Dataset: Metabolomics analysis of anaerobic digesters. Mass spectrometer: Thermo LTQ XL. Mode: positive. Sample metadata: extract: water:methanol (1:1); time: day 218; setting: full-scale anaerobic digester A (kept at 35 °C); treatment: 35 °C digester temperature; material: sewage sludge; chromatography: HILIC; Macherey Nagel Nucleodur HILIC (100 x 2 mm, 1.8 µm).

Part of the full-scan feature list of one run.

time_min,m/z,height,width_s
9.29,74.096,2.2e5,8
9.29,88.075,1.9e5,34
9.29,192.141,1.1e5,52
9.29,179.048,7.4e4,13
9.29,196.952,5.4e4,47
9.29,81.987,2.7e4,24
9.29,183.047,1.6e4,39
9.29,262.981,8.4e3,10
9.31,217.004,1.5e4,12
9.31,184.045,9.5e3,35
9.31,398.002,9.5e3,11
9.34,288.117,3.6e4,7
9.34,199.039,2.9e4,40
9.34,278.955,1.5e4,42
9.34,100.112,8.7e3,22
9.35,287.036,9.7e4,12
9.35,136.940,8.4e4,47
9.35,256.939,4.6e4,37
9.35,218.033,3.9e4,47
9.35,304.063,3.2e4,10
9.35,268.094,2.0e4,8
9.35,256.973,1.4e4,21
9.35,222.152,1.4e4,17
9.35,324.992,1.3e4,21
9.35,105.042,1.1e4,16
9.35,246.144,1.0e4,14
9.37,219.017,6.8e4,42
9.37,286.107,6.1e4,19
9.37,384.081,2.9e4,47
9.37,286.097,2.2e4,11
9.37,286.129,2.0e4,13
9.37,324.062,1.5e4,8
9.37,363.162,1.3e4,17
9.37,286.091,1.0e4,18
9.37,98.975,1.0e4,27
9.37,286.136,8.8e3,10
9.38,286.120,6.1e4,13
9.38,164.107,4.5e4,13
9.38,79.988,1.4e4,17
9.38,423.162,1.1e4,19
9.38,345.213,8.3e3,10
9.38,200.018,8.2e3,7
9.40,158.996,5.5e4,10
9.41,64.015,3.6e5,4
9.43,170.128,9.0e4,19
9.43,223.074,2.6e4,15
9.43,138.938,1.5e4,20
9.43,379.136,1.3e4,19
9.43,196.917,1.3e4,11
9.43,75.099,9.8e3,19
9.43,164.100,9.7e3,7
9.44,270.094,9.3e3,15
9.46,60.044,3.1e5,13
9.46,88.075,2.3e5,20
9.46,286.122,3.4e4,7
9.47,406.202,9.1e3,4
9.49,64.015,3.6e5,4
9.49,219.134,5.1e4,17
9.49,204.141,3.2e4,35
9.49,309.098,2.7e4,21
9.49,286.093,1.6e4,30
9.49,324.060,1.0e4,5
9.49,241.049,9.1e3,27
9.49,320.181,8.7e3,10
9.49,77.071,8.2e3,7
9.50,325.073,6.7e4,28
9.50,268.097,3.1e4,12
9.50,96.921,1.1e4,21
9.50,287.121,9.8e3,4
9.52,286.107,3.8e4,5
9.52,201.026,3.0e4,49
9.52,297.991,1.6e4,22
9.53,274.176,1.5e4,16
9.53,193.144,9.5e3,15
9.53,290.170,8.7e3,31
9.55,74.096,2.8e5,15
9.55,81.988,3.4e4,27
9.55,364.284,3.2e4,10
9.55,269.100,1.3e4,17
9.55,286.044,1.3e4,27
9.55,701.494,1.0e4,8
9.56,165.109,2.0e5,22
9.56,214.083,1.3e4,25
9.56,260.044,1.3e4,50
9.56,430.302,1.1e4,13
9.56,290.106,1.0e4,13
9.56,104.107,9.1e3,12
9.58,451.215,9.7e3,8
9.61,60.044,3.3e5,6
9.61,146.094,1.8e4,7
9.61,286.090,1.3e4,12
9.61,402.047,1.0e4,12
9.62,203.138,7.9e4,13
9.62,309.098,3.5e4,15
9.62,286.098,3.0e4,4
9.62,164.117,2.0e4,12
9.62,286.132,1.6e4,5
9.62,354.040,1.3e4,13
9.62,221.073,9.4e3,9
9.64,72.080,4.0e4,12
9.64,316.063,2.7e4,12
9.64,334.053,2.3e4,13
9.64,306.263,8.2e3,13
9.65,332.057,3.4e5,12
9.65,140.001,1.3e5,20
9.65,305.047,1.2e5,15
9.65,322.073,5.6e4,14
9.65,145.108,4.9e4,6
9.65,349.084,3.3e4,15
9.65,370.013,2.6e4,14
9.65,297.965,1.6e4,22
9.65,343.002,1.6e4,15
9.65,286.183,1.3e4,12
9.65,286.139,1.1e4,18
9.67,326.067,6.8e4,20
9.68,60.044,3.1e5,6
9.68,74.096,3.0e5,4
9.68,178.125,5.3e4,47
9.68,212.086,3.3e4,46
9.68,240.999,1.5e4,24
9.68,243.287,9.0e3,9
9.69,333.061,2.5e4,13
9.69,220.074,1.1e4,10
9.69,307.042,1.0e4,17
9.69,158.984,9.6e3,7
9.72,325.073,8.0e4,19
9.72,205.118,1.3e4,12
9.72,83.060,9.5e3,12
9.72,304.186,8.7e3,5
9.72,146.095,8.5e3,9
9.74,268.096,4.0e4,7
9.75,192.141,9.6e4,7
9.75,286.108,6.9e4,7
9.75,324.076,1.7e4,30
9.75,164.140,1.2e4,32
9.75,294.895,8.1e3,30
9.77,105.042,1.3e4,23
9.77,114.091,1.1e4,7
9.78,326.067,6.1e4,13
9.78,171.149,5.4e4,61
9.78,224.069,5.0e4,12
9.78,593.201,4.7e4,6
9.78,310.092,2.3e4,37
9.78,204.015,1.5e4,15
9.78,466.622,1.4e4,10
9.78,104.106,1.1e4,9
9.78,620.398,8.1e3,4
9.80,309.099,5.5e4,7
9.80,189.123,5.5e4,11
9.80,197.059,3.7e4,9
9.80,246.206,2.2e4,29
9.80,458.637,1.2e4,7
9.80,269.097,1.1e4,7
9.81,60.044,2.9e5,23
9.81,176.139,2.5e5,4
9.81,609.175,4.7e4,16
9.81,260.160,2.6e4,12
9.81,246.144,1.6e4,9
9.81,164.096,1.2e4,7
9.83,165.109,3.3e5,17
9.83,449.216,1.6e5,4
9.83,263.178,9.0e4,4
9.83,281.189,4.0e4,4
9.83,247.057,2.5e4,10
9.83,305.086,1.8e4,3
9.83,166.116,1.2e4,17
9.84,571.219,2.6e4,5
9.84,342.027,2.0e4,5
9.84,553.208,1.9e4,21
9.84,286.094,1.2e4,12
9.84,572.159,1.0e4,5
9.84,77.004,9.2e3,5
9.86,286.135,1.7e4,11
9.86,571.165,1.3e4,6
9.86,286.141,1.2e4,9
9.86,75.099,8.4e3,9
9.87,286.105,5.5e4,5
9.87,320.081,3.2e4,4
9.87,288.119,2.0e4,4
9.87,643.084,1.8e4,24
9.87,164.120,1.7e4,8
9.87,343.019,1.7e4,8
9.87,164.122,1.6e4,9
9.87,306.075,1.3e4,19
9.87,99.091,1.2e4,18
9.87,146.099,9.9e3,33
9.89,303.058,1.1e5,11
9.89,303.054,7.4e4,11
9.89,286.102,3.5e4,7
9.89,320.106,3.3e4,14
9.92,321.090,3.4e4,17
9.92,279.159,1.6e4,36
9.93,622.154,3.6e5,11
9.93,605.127,3.2e5,14
9.93,624.150,5.5e4,13
9.93,269.101,1.6e4,18
9.95,304.063,5.8e4,13
9.95,613.639,2.9e4,4
9.95,307.059,2.6e4,13
9.96,303.085,6.5e4,12
